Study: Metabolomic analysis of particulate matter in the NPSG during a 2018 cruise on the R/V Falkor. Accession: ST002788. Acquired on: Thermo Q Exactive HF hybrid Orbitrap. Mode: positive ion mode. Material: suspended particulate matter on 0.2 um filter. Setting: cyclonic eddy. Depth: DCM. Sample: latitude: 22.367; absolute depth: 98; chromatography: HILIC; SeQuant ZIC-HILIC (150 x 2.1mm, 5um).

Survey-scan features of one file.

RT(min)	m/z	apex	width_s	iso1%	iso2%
10.14	97.077	2.1e5	4	-	-
10.14	125.096	2.1e5	479	-	-
10.14	156.984	1.8e5	6	-	-
10.14	109.077	1.4e5	4	-	-
10.14	125.071	1.4e5	438	-	-
10.14	140.082	1.1e5	3	-	-
10.14	113.071	8.7e4	8	-	-
10.14	149.096	8.7e4	355	-	-
10.14	186.113	8.3e4	357	-	-
10.14	133.061	8.1e4	14	-	-
10.14	290.196	7.5e4	205	-	-
10.14	122.072	7.2e4	88	-	-
10.14	166.098	6.1e4	126	-	-
10.14	225.208	5.6e4	231	-	-
10.14	138.055	5.4e4	82	-	-
10.14	112.051	5.4e4	214	-	-
10.14	191.107	4.9e4	22	-	-
10.14	224.128	4.7e4	233	-	-
10.14	100.087	4.6e4	111	-	-
10.14	197.081	4.2e4	18	-	-
10.14	279.159	4.2e4	8	-	-
10.14	286.165	4.1e4	30	-	-
10.14	244.191	3.6e4	34	-	-
10.14	404.228	3.4e4	19	-	-
10.16	132.102	2.0e5	619	-	-
10.16	124.084	1.5e5	423	-	-
10.16	316.176	5.5e4	231	-	-
10.16	266.160	5.4e4	203	-	-
10.16	332.171	4.7e4	89	-	-
10.16	187.144	4.6e4	73	-	-
10.16	184.105	4.1e4	43	-	-
10.16	244.118	3.9e4	30	-	-
10.16	226.144	3.8e4	24	-	-
10.16	336.326	3.3e4	7	-	-
10.16	297.050	3.3e4	7	-	-
10.16	105.045	3.3e4	8	-	-
10.17	216.123	1.2e5	17	-	-
10.17	364.233	1.0e5	202	-	-
10.17	143.067	6.7e4	63	-	-
10.17	374.218	5.1e4	206	-	-
10.17	315.181	5.0e4	206	-	-
10.17	318.155	4.6e4	40	-	-
10.17	97.040	4.1e4	188	-	-
10.19	322.186	1.5e5	203	-	-
10.19	352.233	6.2e4	197	-	-
10.19	172.133	4.3e4	47	-	-
10.20	101.060	2.1e5	525	-	-
10.20	171.065	1.7e5	121	-	-
10.20	156.102	6.6e4	370	-	-
10.20	137.133	3.7e4	12	-	-
10.20	272.186	3.4e4	10	-	-
10.22	334.186	2.3e5	386	-	-
10.22	86.061	1.8e5	31	-	-
10.22	378.213	1.2e5	219	-	-
10.22	119.086	1.2e5	394	-	-
10.22	217.107	9.9e4	381	-	-
10.22	232.155	8.0e4	234	-	-
10.22	189.076	7.6e4	62	-	-
10.22	246.134	6.3e4	153	-	-
10.22	310.186	5.4e4	73	-	-
10.22	316.212	5.1e4	226	-	-
10.22	304.212	4.7e4	40	-	-
10.22	287.149	4.6e4	110	-	-
10.22	143.055	4.1e4	29	-	-
10.22	138.100	4.0e4	8	-	-
10.22	354.052	3.6e4	5	-	-
10.22	281.139	3.6e4	8	-	-
10.23	257.102	5.1e4	16	-	-
10.23	313.165	4.9e4	210	-	-
10.23	87.056	4.1e4	31	-	-
10.23	378.249	3.9e4	27	-	-
10.25	125.060	1.9e5	521	-	-
10.25	422.239	4.5e4	56	-	-
10.25	331.176	3.9e4	8	-	-
10.25	125.020	3.8e4	11	-	-
10.25	434.239	3.4e4	11	-	-
10.27	87.045	1.2e5	14	-	-
10.27	273.133	6.4e4	341	-	-
10.27	259.118	5.1e4	217	-	-
10.27	408.260	4.5e4	66	-	-
10.27	192.102	4.1e4	20	-	-
10.27	160.013	3.9e4	16	-	-
10.27	404.265	3.9e4	21	-	-
10.27	201.124	3.5e4	5	-	-
10.27	289.165	3.3e4	15	-	-
10.28	64.017	7.1e4	198	-	-
10.28	137.984	3.8e4	6	-	-
10.28	179.997	3.0e4	11	-	-
10.31	106.066	3.8e4	16	-	-
10.34	226.144	3.0e4	11	-	-
10.36	86.072	3.3e4	6	-	-
10.37	232.118	5.5e4	102	-	-
10.37	173.117	4.5e4	207	-	-
10.37	152.082	3.7e4	29	-	-
10.37	450.270	3.5e4	11	-	-
10.37	299.186	3.5e4	12	-	-
10.37	173.993	3.2e4	15	-	-
10.37	140.107	3.2e4	6	-	-
10.37	117.103	3.2e4	13	-	-
10.39	118.062	1.2e5	12	-	-
10.39	174.113	7.5e4	209	-	-
10.39	122.547	4.5e4	33	-	-
10.39	376.197	3.8e4	27	-	-
10.40	101.985	3.2e4	9	-	-
10.42	106.050	1.4e5	16	-	-
10.43	76.040	2.0e5	15	-	-
10.43	157.123	3.0e4	8	-	-
10.43	280.139	2.8e4	6	-	-
10.45	88.040	6.8e4	45	-	-
10.45	165.128	5.5e4	216	-	-
10.45	238.053	4.9e4	8	-	-
10.45	295.191	3.8e4	21	-	-
10.45	329.159	3.4e4	6	-	-
10.46	180.062	1.1e5	13	-	-
10.46	318.155	4.3e4	7	-	-
10.48	154.123	4.4e4	196	-	-
10.48	271.008	3.2e4	21	-	-
10.48	237.112	2.9e4	9	-	-
10.50	111.040	5.3e4	62	-	-
10.50	198.009	5.1e4	17	-	-
10.50	183.113	3.3e4	17	-	-
10.51	165.114	4.7e4	150	-	-
10.51	145.061	4.6e4	10	-	-
10.51	271.191	3.1e4	10	-	-
10.51	272.186	2.9e4	6	-	-
10.53	360.238	3.6e4	33	-	-
10.53	354.099	3.1e4	6	-	-
10.54	142.002	4.4e4	10	-	-
10.54	336.326	3.5e4	39	-	-
10.54	137.133	3.5e4	49	-	-
10.56	125.020	3.5e4	13	-	-
10.57	330.191	3.0e4	12	-	-
10.59	188.128	1.4e5	540	-	-
10.59	274.165	9.2e4	372	-	-
10.59	246.170	9.1e4	460	-	-
10.59	354.060	6.0e4	34	-	-
10.59	137.060	5.2e4	141	-	-
10.59	225.124	4.7e4	22	-	-
10.59	149.133	4.3e4	107	-	-
10.59	192.102	4.2e4	76	-	-
10.59	167.155	3.7e4	29	-	-
10.59	313.144	3.7e4	25	-	-
10.59	249.185	3.7e4	18	-	-
10.59	221.118	3.7e4	74	-	-
10.59	434.239	3.3e4	14	-	-
10.59	226.144	3.3e4	19	-	-
10.59	140.079	2.9e4	8	-	-
10.60	129.091	8.5e4	462	-	-
10.60	199.006	5.1e4	168	-	-
10.60	185.154	4.8e4	219	-	-
10.60	337.205	4.4e4	80	-	-
10.60	207.138	4.3e4	45	-	-
10.60	149.060	4.2e4	105	-	-
10.60	338.181	3.9e4	12	-	-
10.60	152.048	3.8e4	23	-	-
10.60	273.170	3.5e4	5	-	-
10.63	199.181	3.8e4	14	-	-
10.63	106.066	3.8e4	14	-	-
10.63	257.102	3.6e4	8	-	-
10.65	294.191	6.9e4	197	-	-
10.65	416.052	5.0e4	31	-	-
10.65	161.133	3.7e4	27	-	-
10.65	87.056	3.6e4	13	-	-
10.66	175.072	9.0e4	15	-	-
10.71	83.015	1.6e5	204	-	-
10.71	122.105	3.7e4	7	-	-
10.71	198.009	3.2e4	7	-	-
10.72	176.103	8.9e4	16	-	-
10.72	253.965	3.6e4	7	-	-
10.72	184.097	3.2e4	7	-	-
10.72	105.954	3.1e4	7	-	-
10.72	98.995	2.9e4	8	-	-
10.74	88.113	9.4e4	630	-	-
10.74	159.077	9.1e4	16	-	-
10.74	159.065	3.9e4	15	-	-
10.76	176.092	2.9e4	7	-	-
10.77	140.021	7.7e4	204	-	-
10.77	249.185	3.7e4	8	-	-
10.77	346.186	3.5e4	56	-	-
10.77	153.103	3.0e4	8	-	-
10.79	346.223	6.5e4	211	-	-
10.79	285.133	5.1e4	186	-	-
10.79	327.181	4.2e4	11	-	-
10.79	251.164	4.2e4	79	-	-
10.79	173.993	3.9e4	53	-	-
10.79	159.117	3.4e4	16	-	-
10.79	147.081	3.3e4	11	-	-
10.79	139.087	3.3e4	10	-	-
10.79	107.050	3.1e4	22	-	-
10.79	86.072	3.1e4	14	-	-
10.80	151.123	7.3e4	365	-	-
10.80	128.071	5.3e4	469	-	-
10.80	236.150	4.4e4	54	-	-
10.80	354.099	3.2e4	16	-	-
10.80	221.154	3.1e4	12	-	-
10.82	102.056	1.3e5	18	-	-
10.82	233.039	5.2e4	14	-	-
10.83	211.057	8.4e4	17	-	-
10.83	143.070	5.9e4	133	-	-
10.83	199.181	3.7e4	66	-	-
